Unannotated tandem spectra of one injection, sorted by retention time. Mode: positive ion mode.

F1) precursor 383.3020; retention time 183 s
366.2935 (0.19)
365.2775 (0.51)
355.4165 (0.04)
348.3543 (0.07)
347.1755 (0.05)
339.2837 (0.06)
325.2787 (1.00)
323.1375 (0.06)
310.0170 (0.04)
301.0170 (0.18)
227.1913 (0.05)
149.1807 (0.06)

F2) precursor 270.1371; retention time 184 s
253.1794 (0.36)
252.2707 (1.00)
247.2586 (0.21)
242.2100 (0.07)
238.1968 (0.09)
224.7501 (0.17)
216.2496 (0.10)
209.2229 (0.18)
207.1968 (0.09)
189.0968 (0.06)
156.1885 (0.32)
155.1438 (0.04)
152.1191 (0.07)
112.9775 (0.30)
102.0247 (0.04)

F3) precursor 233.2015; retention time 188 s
216.1402 (0.49)
215.1458 (1.00)
205.2632 (0.24)
195.2094 (0.11)
193.0459 (0.10)
191.1664 (0.12)
187.1841 (0.22)
177.0950 (0.18)
173.0909 (0.62)
165.0397 (0.11)
163.2138 (0.17)
151.1369 (0.30)
147.1475 (0.14)
146.0847 (0.11)
145.0674 (0.11)
123.1114 (0.09)
110.9686 (0.10)
107.0982 (0.96)

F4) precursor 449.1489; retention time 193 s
393.0864 (1.00)
337.0236 (0.52)
328.8311 (0.06)
260.9918 (0.16)
128.9534 (0.28)

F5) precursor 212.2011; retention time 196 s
194.2285 (0.52)
154.1771 (0.15)
153.1679 (1.00)
152.1292 (0.16)
150.0035 (0.05)
141.0182 (0.10)
140.1189 (0.21)

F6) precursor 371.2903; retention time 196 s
371.2904 (1.00)
300.0518 (0.03)
271.2019 (0.39)
268.2639 (0.10)
260.8755 (0.05)
245.8553 (0.03)
240.9579 (0.04)
232.1303 (0.03)
231.1699 (0.08)
229.7932 (0.03)
204.9353 (0.04)
197.2456 (0.03)
184.1696 (0.06)
177.2023 (0.03)
129.0552 (0.08)
128.9533 (0.27)
111.0436 (0.05)
92.9574 (0.04)

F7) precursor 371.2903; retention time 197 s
355.1230 (0.86)
354.2958 (0.70)
353.1607 (0.69)
326.9938 (0.24)
315.0976 (0.22)
313.2312 (0.65)
311.2488 (0.23)
302.3609 (0.20)
299.1369 (0.21)
289.1572 (0.63)
287.0390 (0.53)
286.0013 (0.17)
271.2225 (0.81)
259.2567 (1.00)
231.2045 (0.41)
184.1924 (0.23)
146.9838 (0.47)
129.0490 (0.47)

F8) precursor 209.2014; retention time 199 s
191.1117 (1.00)
167.1920 (0.21)
163.1792 (0.09)
149.1053 (0.56)
139.1540 (0.33)
133.1471 (0.05)
127.1163 (0.14)

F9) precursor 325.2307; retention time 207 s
308.2678 (0.28)
307.3540 (0.58)
292.9148 (0.04)
290.2904 (0.09)
289.2006 (0.05)
280.6910 (0.06)
279.1871 (0.11)
269.1150 (0.05)
266.0895 (0.06)
265.1756 (0.10)
261.2863 (0.05)
242.1780 (0.11)
241.1370 (1.00)
222.8874 (0.09)
207.1194 (0.06)
205.1402 (0.05)
194.1309 (0.06)

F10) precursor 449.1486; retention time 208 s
393.0862 (1.00)
343.8966 (0.06)
337.0235 (0.56)
336.0160 (0.07)
328.8332 (0.12)
260.9930 (0.14)
238.7309 (0.05)
225.7614 (0.06)
175.9190 (0.06)
168.9035 (0.08)
168.1943 (0.07)
128.9536 (0.39)

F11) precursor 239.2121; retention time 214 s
222.2438 (0.72)
212.2382 (0.19)
211.1532 (1.00)
197.1650 (0.18)
195.2312 (0.18)
193.2286 (0.34)
183.1198 (0.14)
182.0264 (0.15)
181.0079 (0.17)
177.1279 (0.27)
168.1262 (0.17)
163.1202 (0.26)
151.1255 (0.38)
139.1578 (0.18)
135.0855 (0.15)
113.0666 (0.18)
89.0940 (0.44)
88.1212 (0.31)

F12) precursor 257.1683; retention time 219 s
244.1769 (0.35)
240.2739 (0.63)
229.2518 (0.56)
218.2617 (0.23)
215.1957 (0.73)
212.0849 (0.34)
211.2081 (0.25)
203.0954 (0.37)
199.0737 (0.34)
197.1399 (1.00)
173.1356 (0.30)
169.0598 (0.82)
159.1464 (0.98)
141.1754 (0.49)
138.1002 (0.21)
126.1432 (0.48)
125.0172 (0.24)
81.0741 (0.17)

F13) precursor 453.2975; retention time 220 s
437.3512 (0.11)
436.2541 (0.21)
435.2744 (0.63)
430.3721 (0.06)
417.2537 (0.07)
412.2367 (0.11)
410.0869 (0.06)
408.9479 (0.14)
395.8581 (0.07)
395.1906 (1.00)
394.2124 (0.14)
392.9557 (0.16)
379.9671 (0.07)
372.2092 (0.11)
371.1132 (0.32)
369.8977 (0.07)
369.1248 (0.10)
368.3515 (0.12)

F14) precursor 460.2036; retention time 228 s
443.2857 (0.16)
442.1823 (0.19)
434.9615 (0.05)
425.0389 (0.11)
402.2075 (0.11)
401.3722 (0.11)
400.3434 (0.06)
379.0943 (0.05)
376.1794 (0.05)
375.1520 (0.19)
340.2162 (0.14)
313.1937 (0.23)
312.0642 (1.00)
201.1099 (0.05)
137.9865 (0.05)

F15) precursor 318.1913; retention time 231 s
286.1002 (0.29)
225.2011 (0.27)
225.0914 (1.00)
197.0959 (0.35)
170.1105 (0.25)
170.1046 (0.24)
164.9304 (0.39)
156.9297 (0.28)
128.9533 (0.43)
102.8952 (0.32)

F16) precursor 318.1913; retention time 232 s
301.1923 (1.00)
300.1053 (0.16)
291.2119 (0.24)
286.0612 (0.05)
276.9386 (0.05)
262.1574 (0.08)
261.0623 (0.09)
260.1275 (0.26)
258.8128 (0.15)
247.1508 (0.06)
244.1349 (0.05)
237.2559 (0.06)
233.1720 (0.05)
225.1898 (0.25)
213.1180 (0.05)
209.0125 (0.04)
186.2153 (0.05)
112.9835 (0.23)

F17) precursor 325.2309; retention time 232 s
325.2307 (1.00)
289.0988 (0.02)
270.9953 (0.01)
263.0828 (0.01)
262.8944 (0.01)
242.1777 (0.01)
241.1734 (0.20)
240.9172 (0.03)
235.7500 (0.01)
208.1683 (0.01)
206.9699 (0.01)
130.0776 (0.01)
128.9536 (0.05)
100.1120 (0.04)

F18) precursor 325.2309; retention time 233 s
308.2332 (0.67)
307.2069 (1.00)
294.0356 (0.11)
293.2296 (0.08)
290.2027 (0.32)
287.8205 (0.07)
279.2287 (0.21)
267.1490 (0.22)
264.9911 (0.26)
249.2687 (0.06)
243.0259 (0.27)
241.2967 (0.38)
240.1646 (0.09)
239.2733 (0.08)
210.1436 (0.07)
205.2079 (0.08)
169.1739 (0.06)
145.0184 (0.08)

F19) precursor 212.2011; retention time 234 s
194.0738 (0.61)
168.1415 (0.06)
157.0830 (0.07)
154.1436 (0.16)
153.1757 (0.93)
140.0919 (0.15)
86.0902 (1.00)

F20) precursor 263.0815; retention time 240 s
263.0817 (1.00)
245.2258 (0.01)
220.8878 (0.02)
204.9397 (0.09)
198.9039 (0.01)
180.9777 (0.02)
164.9298 (0.10)
142.9483 (0.02)
132.1384 (0.02)
128.9537 (0.06)
104.9922 (0.33)

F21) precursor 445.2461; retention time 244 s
437.1436 (0.07)
429.1953 (1.00)
428.3912 (0.20)
427.3056 (0.19)
418.2954 (0.09)
404.3610 (0.05)
389.2453 (0.04)
387.0879 (0.12)
386.0402 (0.13)
385.2134 (0.10)
362.9967 (0.19)
361.1220 (0.08)
359.9980 (0.09)
355.3386 (0.04)
342.9984 (0.05)
334.2686 (0.06)

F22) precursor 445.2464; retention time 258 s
437.3294 (0.07)
436.7069 (0.09)
429.0143 (1.00)
428.3116 (0.20)
427.1171 (0.23)
401.0164 (0.05)
388.1003 (0.07)
386.9547 (0.18)
385.7415 (0.07)
384.9619 (0.13)
363.0656 (0.22)
341.0544 (0.07)
322.2067 (0.13)

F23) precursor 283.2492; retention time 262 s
266.2098 (0.35)
225.9644 (0.23)
224.9389 (0.44)
224.1736 (0.32)
195.7906 (0.20)
164.9270 (0.26)
133.0866 (1.00)
104.9923 (0.46)

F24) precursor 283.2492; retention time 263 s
274.2557 (0.15)
265.1965 (1.00)
251.2780 (0.09)
245.0886 (0.06)
226.1214 (0.05)
225.0243 (0.08)
222.9223 (0.28)
209.2469 (0.06)
208.1672 (0.05)
198.1025 (0.07)
195.1552 (0.04)
177.1949 (0.16)
133.0109 (0.28)
89.1234 (0.17)

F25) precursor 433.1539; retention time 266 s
416.2138 (0.11)
415.4381 (0.21)
414.6977 (0.08)
397.0540 (0.06)
378.1382 (0.11)
377.1161 (1.00)
376.4411 (0.11)
375.0702 (0.15)
373.0570 (0.16)
351.0244 (0.09)
335.1474 (0.26)
322.9088 (0.36)
320.9798 (0.67)
289.1723 (0.14)
279.1418 (0.07)
244.9759 (0.08)
215.1895 (0.06)
210.8966 (0.08)

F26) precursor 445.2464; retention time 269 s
436.5329 (0.12)
429.0491 (1.00)
427.1217 (0.10)
401.1876 (0.08)
389.1097 (0.06)
387.0489 (0.10)
386.2518 (0.06)
385.1825 (0.05)
382.1650 (0.05)
363.0029 (0.18)
361.0610 (0.06)
341.0871 (0.05)
322.3281 (0.06)

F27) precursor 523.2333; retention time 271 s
511.9346 (0.05)
505.7827 (0.11)
504.8813 (0.13)
465.2427 (1.00)
463.1252 (0.09)
449.2304 (0.04)
437.9769 (0.05)
425.0951 (0.04)

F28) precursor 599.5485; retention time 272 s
488.3907 (0.14)
487.3878 (1.00)
486.4272 (0.10)
461.3540 (0.09)
460.3980 (0.60)
348.3186 (0.07)
140.0205 (0.05)

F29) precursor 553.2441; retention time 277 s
547.1885 (0.05)
536.2760 (0.04)
535.1197 (0.21)
527.7872 (0.04)
526.7348 (0.06)
513.0718 (0.07)
508.8596 (0.07)
497.2855 (0.04)
495.1379 (1.00)
494.1148 (0.09)
493.0748 (0.15)
490.5829 (0.07)
470.9366 (0.06)
468.0794 (0.09)
409.1760 (0.04)

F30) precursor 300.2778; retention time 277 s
300.2776 (1.00)
291.7639 (0.02)
263.7333 (0.14)
254.1988 (0.02)
140.1434 (0.32)

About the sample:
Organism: Homo sapiens
Mass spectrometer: LTQ Orbitrap Velos
Material: cultured cells (lipid extract)
Method: positive ion mode lipidomics, LC-MS/MS
Treatment: mock infection
Strain: Huh7 cell line
Time: 24 h post infection
Title: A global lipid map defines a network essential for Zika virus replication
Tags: lipidomics, Zika virus
